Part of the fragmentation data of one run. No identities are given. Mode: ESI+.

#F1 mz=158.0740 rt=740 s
mz[70.052] = 17; mz[70.918] = 6; mz[116.158] = 9; mz[129.149] = 17; mz[130.072] = 73; mz[131.055] = 9; mz[139.999] = 7; mz[141.126] = 6; mz[143.113] = 100; mz[143.952] = 7

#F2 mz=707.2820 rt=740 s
mz[537.169] = 8; mz[548.205] = 8; mz[576.186] = 13; mz[594.264] = 8; mz[632.252] = 10; mz[661.194] = 12; mz[671.296] = 9; mz[679.289] = 29; mz[689.269] = 100; mz[690.290] = 35

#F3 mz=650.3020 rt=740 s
mz[454.180] = 10; mz[478.213] = 6; mz[508.220] = 16; mz[537.174] = 15; mz[548.209] = 6; mz[604.323] = 13; mz[622.254] = 42; mz[623.307] = 8; mz[632.239] = 100; mz[633.263] = 19

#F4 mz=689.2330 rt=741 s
mz[493.178] = 26; mz[547.268] = 28; mz[549.125] = 12; mz[576.124] = 16; mz[632.301] = 14; mz[644.206] = 14; mz[661.317] = 100; mz[662.325] = 32; mz[671.274] = 67; mz[672.183] = 47

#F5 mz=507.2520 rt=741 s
mz[195.064] = 2; mz[308.180] = 100; mz[309.173] = 15; mz[310.016] = 2; mz[335.399] = 2; mz[336.169] = 37; mz[337.251] = 8; mz[352.187] = 2; mz[489.234] = 8; mz[490.345] = 2

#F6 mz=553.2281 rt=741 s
mz[286.078] = 5; mz[507.245] = 100; mz[508.216] = 33; mz[509.134] = 6; mz[524.281] = 7; mz[525.225] = 16; mz[526.330] = 6; mz[534.212] = 15; mz[535.186] = 64; mz[536.181] = 28

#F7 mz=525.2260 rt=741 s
mz[241.112] = 32; mz[308.242] = 23; mz[336.205] = 16; mz[354.130] = 37; mz[399.258] = 24; mz[438.197] = 12; mz[456.116] = 14; mz[481.164] = 32; mz[507.238] = 100; mz[508.225] = 46

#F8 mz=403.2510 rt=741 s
mz[256.251] = 3; mz[261.016] = 2; mz[273.108] = 3; mz[301.247] = 31; mz[302.158] = 2; mz[318.177] = 25; mz[329.205] = 100; mz[330.105] = 11; mz[385.451] = 2; mz[386.316] = 27

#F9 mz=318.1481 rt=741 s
mz[120.120] = 21; mz[171.042] = 3; mz[205.108] = 1; mz[233.156] = 52; mz[234.111] = 3; mz[261.147] = 100; mz[262.162] = 8; mz[273.198] = 32; mz[274.069] = 1; mz[290.203] = 1

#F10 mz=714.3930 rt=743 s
mz[431.214] = 8; mz[499.273] = 5; mz[544.240] = 17; mz[601.382] = 34; mz[602.281] = 10; mz[669.234] = 6; mz[686.385] = 100; mz[687.382] = 31; mz[696.353] = 38; mz[697.347] = 15

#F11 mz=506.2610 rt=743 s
mz[171.089] = 5; mz[261.115] = 5; mz[318.124] = 48; mz[319.126] = 5; mz[336.083] = 5; mz[403.204] = 50; mz[404.214] = 10; mz[431.178] = 100; mz[432.169] = 18; mz[488.224] = 6

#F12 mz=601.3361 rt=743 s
mz[318.095] = 5; mz[403.181] = 4; mz[431.269] = 11; mz[488.230] = 24; mz[489.226] = 6; mz[556.242] = 8; mz[573.307] = 100; mz[574.312] = 34; mz[583.282] = 24; mz[584.286] = 9

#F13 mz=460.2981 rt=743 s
mz[245.160] = 11; mz[273.169] = 24; mz[347.183] = 8; mz[375.194] = 37; mz[386.233] = 81; mz[387.227] = 15; mz[415.291] = 15; mz[442.379] = 16; mz[443.243] = 100; mz[444.166] = 16

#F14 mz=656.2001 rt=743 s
mz[498.936] = 15; mz[590.214] = 14; mz[611.304] = 33; mz[612.259] = 16; mz[620.254] = 39; mz[627.212] = 38; mz[628.203] = 22; mz[637.228] = 100; mz[638.207] = 74; mz[639.222] = 42

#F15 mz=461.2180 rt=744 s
mz[330.220] = 16; mz[348.069] = 26; mz[376.114] = 100; mz[377.138] = 21; mz[432.247] = 13; mz[433.219] = 40; mz[434.189] = 19; mz[442.185] = 13; mz[443.123] = 71; mz[444.238] = 18

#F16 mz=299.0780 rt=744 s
mz[207.057] = 19; mz[251.146] = 26; mz[253.090] = 100; mz[254.014] = 31; mz[255.065] = 35; mz[263.078] = 20; mz[270.086] = 63; mz[271.111] = 35; mz[280.094] = 20; mz[281.091] = 38

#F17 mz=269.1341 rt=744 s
mz[170.099] = 4; mz[213.162] = 4; mz[223.112] = 9; mz[224.154] = 17; mz[239.112] = 15; mz[240.098] = 28; mz[241.106] = 100; mz[242.033] = 14; mz[251.124] = 4; mz[252.127] = 6

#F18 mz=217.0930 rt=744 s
mz[128.031] = 22; mz[129.011] = 17; mz[143.083] = 27; mz[153.956] = 12; mz[156.021] = 63; mz[171.004] = 100; mz[172.058] = 20; mz[189.098] = 34; mz[190.024] = 11; mz[199.209] = 27

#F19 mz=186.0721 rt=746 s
mz[130.988] = 1; mz[140.120] = 1; mz[144.056] = 100; mz[145.016] = 12; mz[158.131] = 20; mz[159.084] = 2; mz[168.032] = 26; mz[168.998] = 4; mz[181.041] = 1

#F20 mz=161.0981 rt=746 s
mz[144.070] = 100; mz[144.746] = 2

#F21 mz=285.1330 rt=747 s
mz[120.160] = 1; mz[190.112] = 5; mz[211.151] = 2; mz[222.009] = 1; mz[239.082] = 100; mz[240.109] = 19; mz[257.126] = 16; mz[258.159] = 2; mz[267.118] = 12; mz[268.048] = 5

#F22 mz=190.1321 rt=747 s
mz[86.103] = 2; mz[90.026] = 33; mz[130.099] = 10; mz[144.073] = 4; mz[158.095] = 100; mz[172.103] = 21

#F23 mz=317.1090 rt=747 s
mz[158.057] = 9; mz[160.058] = 6; mz[184.063] = 2; mz[202.042] = 15; mz[217.067] = 100; mz[218.049] = 6; mz[271.045] = 19; mz[272.046] = 3; mz[299.115] = 68; mz[300.087] = 9

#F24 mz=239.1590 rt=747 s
mz[91.078] = 7; mz[119.109] = 9; mz[120.078] = 6; mz[132.117] = 28; mz[147.087] = 10; mz[148.075] = 4; mz[194.062] = 19; mz[211.135] = 100; mz[212.121] = 8; mz[222.133] = 15

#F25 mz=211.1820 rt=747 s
mz[91.104] = 11; mz[108.135] = 14; mz[119.049] = 91; mz[120.136] = 76; mz[132.090] = 12; mz[133.023] = 11; mz[182.180] = 23; mz[184.119] = 15; mz[194.181] = 100; mz[195.124] = 21

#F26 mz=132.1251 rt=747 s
mz[91.066] = 2; mz[105.015] = 100; mz[105.918] = 2; mz[113.096] = 1; mz[115.026] = 7; mz[117.105] = 17

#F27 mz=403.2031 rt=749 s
mz[239.215] = 2; mz[256.203] = 3; mz[261.123] = 2; mz[301.243] = 30; mz[318.209] = 21; mz[329.176] = 100; mz[330.186] = 4; mz[385.176] = 2; mz[386.217] = 28; mz[387.078] = 2

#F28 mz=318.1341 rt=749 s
mz[120.132] = 16; mz[171.035] = 3; mz[233.151] = 60; mz[233.975] = 6; mz[260.187] = 2; mz[261.138] = 100; mz[262.048] = 7; mz[273.093] = 34; mz[273.778] = 2

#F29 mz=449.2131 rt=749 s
mz[171.058] = 28; mz[279.125] = 100; mz[280.065] = 13; mz[290.132] = 6; mz[318.150] = 98; mz[319.142] = 20; mz[336.135] = 21; mz[403.190] = 19; mz[404.100] = 5; mz[431.197] = 20

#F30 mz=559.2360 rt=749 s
mz[318.096] = 6; mz[403.208] = 7; mz[431.194] = 13; mz[446.172] = 22; mz[488.284] = 7; mz[514.221] = 15; mz[531.253] = 100; mz[532.224] = 28; mz[541.257] = 41; mz[542.183] = 9

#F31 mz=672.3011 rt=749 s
mz[394.177] = 28; mz[431.218] = 10; mz[544.244] = 16; mz[557.263] = 10; mz[559.187] = 14; mz[627.272] = 12; mz[644.335] = 61; mz[645.235] = 13; mz[654.334] = 100; mz[655.307] = 23

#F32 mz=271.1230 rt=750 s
mz[86.086] = 100; mz[224.143] = 12; mz[225.141] = 13; mz[226.059] = 16; mz[226.981] = 15; mz[228.057] = 20; mz[242.091] = 37; mz[243.136] = 49; mz[244.062] = 25; mz[252.120] = 15

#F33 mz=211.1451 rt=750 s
mz[108.069] = 16; mz[119.110] = 100; mz[120.112] = 73; mz[132.100] = 17; mz[182.043] = 26; mz[183.145] = 12; mz[184.106] = 13; mz[192.066] = 15; mz[194.137] = 86; mz[195.138] = 20

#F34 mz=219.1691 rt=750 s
mz[135.087] = 18; mz[165.092] = 18; mz[173.127] = 34; mz[175.134] = 73; mz[176.127] = 100; mz[177.129] = 40; mz[191.140] = 35; mz[192.123] = 30; mz[201.169] = 48; mz[202.227] = 23

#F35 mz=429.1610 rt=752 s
mz[295.065] = 16; mz[312.140] = 59; mz[313.137] = 90; mz[314.143] = 19; mz[325.144] = 25; mz[386.144] = 29; mz[411.117] = 53; mz[412.092] = 21; mz[414.160] = 100; mz[415.155] = 25

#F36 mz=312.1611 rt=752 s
mz[242.047] = 15; mz[268.095] = 11; mz[268.997] = 11; mz[270.142] = 13; mz[284.160] = 18; mz[285.150] = 21; mz[294.129] = 35; mz[295.139] = 50; mz[297.090] = 100; mz[298.067] = 80

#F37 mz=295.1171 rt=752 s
mz[197.087] = 22; mz[224.148] = 65; mz[250.092] = 14; mz[252.105] = 100; mz[253.101] = 24; mz[266.140] = 11; mz[267.028] = 12; mz[278.127] = 24; mz[279.108] = 18; mz[280.049] = 22

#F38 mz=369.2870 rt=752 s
mz[239.211] = 7; mz[256.228] = 6; mz[267.233] = 23; mz[268.233] = 4; mz[284.181] = 17; mz[295.257] = 100; mz[296.214] = 14; mz[351.278] = 2; mz[352.269] = 17; mz[353.189] = 3

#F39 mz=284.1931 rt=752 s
mz[86.104] = 20; mz[143.113] = 2; mz[171.099] = 21; mz[199.188] = 40; mz[200.147] = 6; mz[227.168] = 55; mz[228.126] = 7; mz[239.163] = 100; mz[240.132] = 5; mz[256.199] = 6

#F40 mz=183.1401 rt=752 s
mz[70.066] = 5; mz[97.974] = 1; mz[127.115] = 15; mz[138.142] = 97; mz[155.151] = 100; mz[156.063] = 8; mz[165.166] = 1; mz[166.070] = 1

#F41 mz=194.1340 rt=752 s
mz[70.079] = 17; mz[122.973] = 12; mz[138.093] = 25; mz[151.070] = 18; mz[152.049] = 33; mz[165.074] = 35; mz[166.083] = 73; mz[167.104] = 100; mz[175.129] = 29; mz[185.077] = 26

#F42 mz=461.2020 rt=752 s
mz[279.164] = 20; mz[330.104] = 25; mz[348.137] = 39; mz[376.174] = 100; mz[415.167] = 25; mz[433.187] = 62; mz[434.194] = 93; mz[442.168] = 41; mz[443.188] = 85; mz[444.153] = 44

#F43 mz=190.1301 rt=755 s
mz[85.983] = 2; mz[90.091] = 38; mz[130.103] = 12; mz[144.065] = 4; mz[158.085] = 100; mz[158.951] = 2; mz[172.038] = 17

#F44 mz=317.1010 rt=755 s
mz[158.021] = 19; mz[159.208] = 4; mz[160.012] = 10; mz[184.122] = 3; mz[202.058] = 17; mz[217.069] = 100; mz[217.961] = 11; mz[271.047] = 27; mz[299.125] = 70; mz[300.077] = 14

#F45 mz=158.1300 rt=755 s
mz[55.997] = 11; mz[58.975] = 13; mz[73.086] = 28; mz[84.059] = 24; mz[86.073] = 24; mz[101.071] = 6; mz[102.032] = 21; mz[112.108] = 100; mz[114.129] = 80; mz[130.067] = 98

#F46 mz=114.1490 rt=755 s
mz[57.983] = 2; mz[58.898] = 8; mz[67.975] = 40; mz[70.052] = 13; mz[86.080] = 56; mz[87.021] = 100; mz[87.905] = 1; mz[96.086] = 8

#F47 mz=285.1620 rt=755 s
mz[190.104] = 3; mz[211.201] = 6; mz[222.209] = 3; mz[225.225] = 3; mz[239.131] = 100; mz[240.177] = 20; mz[257.185] = 10; mz[266.012] = 3; mz[267.019] = 13; mz[268.143] = 7

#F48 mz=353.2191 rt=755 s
mz[240.138] = 98; mz[241.062] = 17; mz[253.182] = 7; mz[268.132] = 100; mz[269.011] = 10; mz[306.102] = 13; mz[324.084] = 8; mz[325.053] = 13; mz[325.908] = 9; mz[335.136] = 21

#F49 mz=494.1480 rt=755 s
mz[313.097] = 33; mz[381.177] = 33; mz[428.253] = 20; mz[448.010] = 24; mz[450.287] = 21; mz[465.090] = 54; mz[466.211] = 28; mz[475.260] = 85; mz[476.217] = 100; mz[477.129] = 51

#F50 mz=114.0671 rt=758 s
mz[58.001] = 5; mz[58.981] = 13; mz[68.050] = 78; mz[84.055] = 6; mz[86.045] = 100; mz[86.884] = 5; mz[96.051] = 8

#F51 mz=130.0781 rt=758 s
mz[55.997] = 96; mz[56.910] = 2; mz[57.936] = 3; mz[68.055] = 1; mz[74.082] = 40; mz[84.065] = 67; mz[86.076] = 99; mz[99.954] = 2; mz[101.999] = 100; mz[112.121] = 13

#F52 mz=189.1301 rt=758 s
mz[69.010] = 39; mz[89.008] = 7; mz[115.040] = 8; mz[116.079] = 6; mz[128.058] = 5; mz[133.014] = 4; mz[143.060] = 100; mz[144.079] = 7; mz[160.020] = 32; mz[172.039] = 9

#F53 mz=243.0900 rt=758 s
mz[126.010] = 44; mz[143.050] = 12; mz[144.021] = 6; mz[189.078] = 22; mz[190.021] = 23; mz[197.081] = 100; mz[198.014] = 11; mz[201.106] = 20; mz[225.062] = 85; mz[225.998] = 9

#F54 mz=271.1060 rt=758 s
mz[179.071] = 14; mz[180.008] = 2; mz[181.102] = 3; mz[207.150] = 4; mz[225.092] = 100; mz[226.010] = 18; mz[227.085] = 3; mz[243.081] = 3; mz[244.004] = 3; mz[253.065] = 3

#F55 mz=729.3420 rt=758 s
mz[514.248] = 3; mz[559.227] = 2; mz[598.282] = 2; mz[601.280] = 3; mz[616.284] = 5; mz[684.308] = 2; mz[701.316] = 20; mz[702.290] = 6; mz[711.369] = 100; mz[712.306] = 31

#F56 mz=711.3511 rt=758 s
mz[406.165] = 18; mz[434.151] = 51; mz[553.280] = 63; mz[554.280] = 25; mz[581.269] = 32; mz[598.271] = 23; mz[640.317] = 27; mz[683.358] = 54; mz[693.324] = 100; mz[694.315] = 39

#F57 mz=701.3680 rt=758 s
mz[486.259] = 12; mz[505.255] = 20; mz[514.260] = 100; mz[515.187] = 34; mz[599.258] = 26; mz[616.312] = 18; mz[627.311] = 78; mz[628.274] = 31; mz[684.287] = 62; mz[685.274] = 22

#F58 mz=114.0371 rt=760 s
mz[53.906] = 1; mz[55.916] = 5; mz[67.928] = 59; mz[69.983] = 15; mz[83.997] = 11; mz[85.115] = 33; mz[86.073] = 90; mz[86.987] = 100; mz[87.979] = 1; mz[96.014] = 11

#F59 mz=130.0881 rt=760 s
mz[55.964] = 88; mz[56.945] = 6; mz[57.940] = 1; mz[73.965] = 42; mz[84.023] = 65; mz[86.043] = 58; mz[101.093] = 2; mz[102.119] = 100; mz[112.024] = 6

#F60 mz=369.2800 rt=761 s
mz[239.301] = 6; mz[256.173] = 7; mz[267.213] = 24; mz[268.270] = 3; mz[284.185] = 15; mz[295.245] = 100; mz[296.198] = 16; mz[351.433] = 3; mz[352.248] = 20; mz[353.209] = 3

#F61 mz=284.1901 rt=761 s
mz[171.176] = 26; mz[172.085] = 1; mz[199.178] = 69; mz[200.176] = 4; mz[227.168] = 51; mz[228.169] = 7; mz[237.291] = 1; mz[239.151] = 100; mz[239.810] = 8; mz[256.093] = 6

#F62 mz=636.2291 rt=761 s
mz[522.169] = 17; mz[573.155] = 16; mz[590.967] = 24; mz[592.128] = 20; mz[607.206] = 20; mz[608.204] = 43; mz[617.259] = 59; mz[618.226] = 100; mz[619.212] = 58; mz[626.978] = 21

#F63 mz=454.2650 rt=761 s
mz[313.225] = 3; mz[341.219] = 22; mz[342.131] = 2; mz[352.260] = 2; mz[369.150] = 1; mz[409.285] = 7; mz[426.305] = 100; mz[427.296] = 13; mz[436.307] = 9; mz[437.339] = 1

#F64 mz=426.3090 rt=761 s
mz[188.123] = 9; mz[211.176] = 12; mz[239.140] = 28; mz[313.199] = 15; mz[341.203] = 45; mz[352.280] = 69; mz[353.241] = 10; mz[381.252] = 13; mz[409.257] = 100; mz[410.224] = 14

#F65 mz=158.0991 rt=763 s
mz[55.952] = 10; mz[59.005] = 19; mz[73.037] = 21; mz[74.014] = 5; mz[83.961] = 22; mz[86.025] = 25; mz[102.085] = 21; mz[112.034] = 93; mz[114.069] = 68; mz[130.075] = 100

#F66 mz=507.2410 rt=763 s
mz[195.161] = 2; mz[223.034] = 1; mz[240.164] = 2; mz[308.212] = 100; mz[309.255] = 19; mz[336.223] = 45; mz[337.162] = 7; mz[479.318] = 2; mz[489.198] = 4; mz[490.202] = 1

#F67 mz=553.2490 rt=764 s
mz[240.136] = 16; mz[268.021] = 8; mz[286.124] = 14; mz[507.209] = 100; mz[508.188] = 30; mz[524.199] = 4; mz[525.234] = 6; mz[534.283] = 9; mz[535.181] = 54; mz[536.221] = 14

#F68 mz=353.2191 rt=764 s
mz[168.934] = 14; mz[232.997] = 13; mz[239.990] = 35; mz[241.262] = 13; mz[268.077] = 100; mz[281.078] = 12; mz[307.060] = 19; mz[322.380] = 12; mz[335.123] = 75; mz[336.115] = 25

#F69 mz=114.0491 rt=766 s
mz[58.970] = 15; mz[67.968] = 47; mz[85.050] = 17; mz[86.062] = 100; mz[86.969] = 10; mz[95.949] = 5

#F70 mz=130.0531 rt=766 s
mz[55.990] = 59; mz[57.947] = 3; mz[73.040] = 3; mz[74.055] = 33; mz[83.986] = 61; mz[86.120] = 100; mz[87.890] = 4; mz[102.101] = 59; mz[112.067] = 6

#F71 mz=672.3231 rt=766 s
mz[431.254] = 6; mz[457.260] = 6; mz[502.267] = 7; mz[559.232] = 16; mz[601.307] = 10; mz[627.258] = 7; mz[644.329] = 53; mz[645.325] = 11; mz[654.266] = 100; mz[655.217] = 25

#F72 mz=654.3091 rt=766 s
mz[377.121] = 41; mz[396.151] = 58; mz[449.195] = 79; mz[467.298] = 66; mz[506.165] = 90; mz[507.189] = 100; mz[524.210] = 43; mz[626.344] = 67; mz[636.297] = 95; mz[637.291] = 83

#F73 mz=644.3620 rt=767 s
mz[457.204] = 52; mz[458.069] = 17; mz[514.219] = 52; mz[559.224] = 46; mz[570.214] = 100; mz[571.352] = 28; mz[599.310] = 28; mz[601.340] = 47; mz[627.296] = 96; mz[628.309] = 24

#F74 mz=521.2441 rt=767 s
mz[325.130] = 7; mz[348.100] = 7; mz[379.177] = 18; mz[408.144] = 19; mz[419.234] = 9; mz[422.171] = 17; mz[493.255] = 100; mz[494.244] = 21; mz[503.270] = 26; mz[504.225] = 13

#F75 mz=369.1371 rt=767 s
mz[169.199] = 100; mz[170.159] = 11; mz[197.124] = 82; mz[198.128] = 10; mz[254.190] = 33; mz[255.082] = 7; mz[272.133] = 15; mz[297.340] = 6; mz[340.172] = 9; mz[341.155] = 11

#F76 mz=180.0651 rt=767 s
mz[111.893] = 4; mz[136.141] = 100; mz[148.087] = 3; mz[152.003] = 72; mz[152.953] = 6

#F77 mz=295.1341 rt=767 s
mz[163.099] = 100; mz[164.042] = 8; mz[221.093] = 6; mz[224.873] = 9; mz[249.212] = 11; mz[265.944] = 6; mz[267.144] = 7; mz[267.905] = 8; mz[276.145] = 15; mz[277.223] = 5

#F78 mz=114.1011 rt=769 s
mz[58.041] = 9; mz[58.912] = 10; mz[68.014] = 53; mz[68.933] = 3; mz[70.051] = 12; mz[83.989] = 6; mz[85.040] = 11; mz[86.043] = 76; mz[87.106] = 100

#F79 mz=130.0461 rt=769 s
mz[55.995] = 78; mz[56.934] = 2; mz[74.021] = 30; mz[83.989] = 47; mz[86.041] = 71; mz[101.013] = 2; mz[102.112] = 100; mz[112.021] = 10

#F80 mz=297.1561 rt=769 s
mz[158.129] = 10; mz[184.005] = 27; mz[186.132] = 100; mz[212.059] = 9; mz[229.105] = 11; mz[252.215] = 8; mz[253.101] = 8; mz[269.185] = 56; mz[279.208] = 28; mz[280.074] = 14

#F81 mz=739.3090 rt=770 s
mz[302.106] = 42; mz[353.234] = 48; mz[359.053] = 25; mz[381.092] = 28; mz[410.200] = 29; mz[438.181] = 73; mz[439.180] = 30; mz[551.131] = 27; mz[569.275] = 100; mz[570.286] = 33

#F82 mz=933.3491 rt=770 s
mz[353.187] = 19; mz[381.222] = 17; mz[535.176] = 31; mz[648.311] = 15; mz[763.253] = 13; mz[818.384] = 15; mz[887.324] = 33; mz[905.346] = 38; mz[915.375] = 100; mz[916.266] = 37

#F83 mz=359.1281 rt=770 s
mz[143.049] = 12; mz[171.108] = 41; mz[189.081] = 100; mz[202.135] = 3; mz[284.212] = 37; mz[285.198] = 3; mz[341.116] = 6; mz[342.250] = 3; mz[343.076] = 3; mz[351.101] = 4

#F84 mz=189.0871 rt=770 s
mz[69.007] = 40; mz[89.018] = 6; mz[115.112] = 12; mz[116.070] = 6; mz[128.067] = 5; mz[143.055] = 100; mz[144.080] = 9; mz[160.008] = 41; mz[161.078] = 5; mz[172.020] = 6

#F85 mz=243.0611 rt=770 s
mz[126.069] = 51; mz[143.051] = 12; mz[189.057] = 23; mz[190.074] = 23; mz[197.133] = 100; mz[198.057] = 20; mz[200.997] = 32; mz[215.018] = 12; mz[225.089] = 76; mz[226.048] = 17

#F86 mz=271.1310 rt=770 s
mz[179.068] = 10; mz[224.099] = 11; mz[225.105] = 100; mz[226.097] = 24; mz[242.085] = 22; mz[243.078] = 22; mz[244.086] = 28; mz[252.093] = 12; mz[253.097] = 49; mz[254.054] = 19

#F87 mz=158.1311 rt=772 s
mz[55.921] = 9; mz[59.042] = 12; mz[73.023] = 22; mz[84.018] = 28; mz[85.988] = 24; mz[101.052] = 8; mz[102.036] = 13; mz[112.019] = 95; mz[114.085] = 66; mz[130.043] = 100

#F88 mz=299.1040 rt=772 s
mz[157.054] = 8; mz[207.079] = 7; mz[253.061] = 51; mz[254.067] = 8; mz[255.024] = 5; mz[256.165] = 6; mz[257.233] = 7; mz[270.137] = 100; mz[271.200] = 19; mz[280.056] = 5

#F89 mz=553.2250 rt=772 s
mz[268.012] = 9; mz[286.161] = 10; mz[410.153] = 8; mz[507.233] = 100; mz[508.260] = 27; mz[525.191] = 12; mz[526.165] = 12; mz[534.166] = 16; mz[535.172] = 84; mz[536.150] = 20

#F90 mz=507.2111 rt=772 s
mz[308.156] = 100; mz[309.185] = 17; mz[335.305] = 6; mz[336.156] = 46; mz[337.076] = 6; mz[352.186] = 4; mz[392.331] = 4; mz[479.263] = 4; mz[489.181] = 5; mz[490.222] = 2

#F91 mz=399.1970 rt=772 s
mz[132.066] = 2; mz[268.230] = 5; mz[286.148] = 9; mz[308.331] = 2; mz[335.253] = 3; mz[353.154] = 100; mz[354.058] = 11; mz[371.357] = 8; mz[381.110] = 40; mz[382.184] = 3

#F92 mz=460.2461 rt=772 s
mz[188.150] = 9; mz[245.077] = 9; mz[273.175] = 29; mz[375.173] = 29; mz[386.167] = 80; mz[387.137] = 18; mz[415.191] = 11; mz[442.090] = 10; mz[443.187] = 100; mz[444.183] = 20

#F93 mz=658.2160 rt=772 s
mz[592.136] = 22; mz[600.623] = 18; mz[612.168] = 20; mz[621.233] = 45; mz[622.205] = 43; mz[629.276] = 35; mz[630.247] = 52; mz[639.243] = 73; mz[640.236] = 100; mz[641.185] = 35

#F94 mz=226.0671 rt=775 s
mz[171.060] = 4; mz[198.075] = 100; mz[199.002] = 10; mz[216.110] = 29; mz[217.025] = 3

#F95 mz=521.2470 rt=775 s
mz[379.173] = 23; mz[408.180] = 13; mz[422.218] = 20; mz[447.192] = 12; mz[452.181] = 19; mz[476.215] = 16; mz[493.228] = 100; mz[494.249] = 19; mz[503.237] = 26; mz[504.213] = 19

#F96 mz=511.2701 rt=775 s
mz[322.178] = 24; mz[329.151] = 100; mz[340.154] = 14; mz[379.147] = 34; mz[380.176] = 17; mz[397.176] = 54; mz[398.168] = 20; mz[442.271] = 31; mz[493.321] = 29; mz[494.228] = 53

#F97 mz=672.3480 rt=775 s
mz[431.213] = 10; mz[502.224] = 10; mz[559.238] = 23; mz[560.208] = 7; mz[601.286] = 12; mz[627.278] = 10; mz[644.285] = 59; mz[645.265] = 21; mz[654.316] = 100; mz[655.294] = 30

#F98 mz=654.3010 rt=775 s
mz[396.189] = 46; mz[449.230] = 54; mz[467.264] = 43; mz[506.233] = 97; mz[507.225] = 82; mz[611.382] = 38; mz[626.347] = 98; mz[627.291] = 39; mz[636.301] = 100; mz[637.290] = 50

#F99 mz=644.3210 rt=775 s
mz[457.163] = 68; mz[458.192] = 13; mz[514.250] = 38; mz[559.232] = 46; mz[570.228] = 90; mz[571.326] = 41; mz[599.258] = 25; mz[601.318] = 39; mz[627.356] = 100; mz[628.260] = 13

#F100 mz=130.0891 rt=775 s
mz[55.995] = 89; mz[56.892] = 2; mz[73.974] = 45; mz[83.927] = 57; mz[101.114] = 12; mz[102.096] = 100; mz[102.877] = 3; mz[112.092] = 18

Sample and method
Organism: Trichophyton erinacei
Acquired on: Orbitrap Fusion
Medium: Sabouraud dextrose broth
Material: culture broth extract
Strain: IMI 101051
Extract: HP-20 resin, acetone eluate
Data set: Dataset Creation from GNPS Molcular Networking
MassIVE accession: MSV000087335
